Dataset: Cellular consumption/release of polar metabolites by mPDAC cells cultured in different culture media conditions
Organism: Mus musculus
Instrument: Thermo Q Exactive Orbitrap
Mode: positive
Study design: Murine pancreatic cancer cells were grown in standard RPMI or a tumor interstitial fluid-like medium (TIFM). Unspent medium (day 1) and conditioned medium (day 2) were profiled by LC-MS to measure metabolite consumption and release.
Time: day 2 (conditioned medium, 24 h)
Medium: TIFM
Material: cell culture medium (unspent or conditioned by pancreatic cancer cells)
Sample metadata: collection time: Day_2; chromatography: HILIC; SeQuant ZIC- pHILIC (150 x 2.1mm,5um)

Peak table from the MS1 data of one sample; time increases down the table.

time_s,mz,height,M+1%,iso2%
117,769.505,4.4e5,-,-
117,92.079,4.1e5,-,-
117,188.444,3.8e5,-,-
117,893.691,3.8e5,-,-
117,250.889,3.8e5,-,-
117,152.946,3.2e5,-,-
117,197.556,3.1e5,-,-
117,149.337,3.0e5,-,-
117,386.210,2.9e5,-,-
117,320.607,2.9e5,-,-
117,82.647,2.5e5,-,-
117,141.668,2.3e5,-,-
119,768.538,7.8e5,57,-
119,159.513,7.6e5,-,-
119,79.289,7.6e5,-,-
119,424.001,7.2e5,-,-
119,727.631,6.0e5,-,-
119,76.395,5.4e5,-,-
119,865.306,5.0e5,-,-
119,784.723,4.2e5,-,-
119,441.339,4.0e5,-,-
119,76.508,3.5e5,-,-
119,455.416,3.4e5,-,-
119,104.427,3.0e5,-,-
119,162.562,3.0e5,-,-
119,551.502,2.8e5,-,-
120,718.565,7.8e5,-,-
120,798.534,7.4e5,73,-
120,615.576,6.5e5,-,-
120,360.181,5.1e5,-,-
120,335.029,5.0e5,-,-
120,439.421,4.6e5,-,-
120,405.224,4.4e5,-,-
120,303.290,4.0e5,-,-
120,136.106,3.3e5,-,-
120,364.307,3.2e5,-,-
120,168.776,3.1e5,-,-
120,586.853,3.1e5,-,-
120,438.198,3.0e5,-,-
120,88.810,2.8e5,-,-
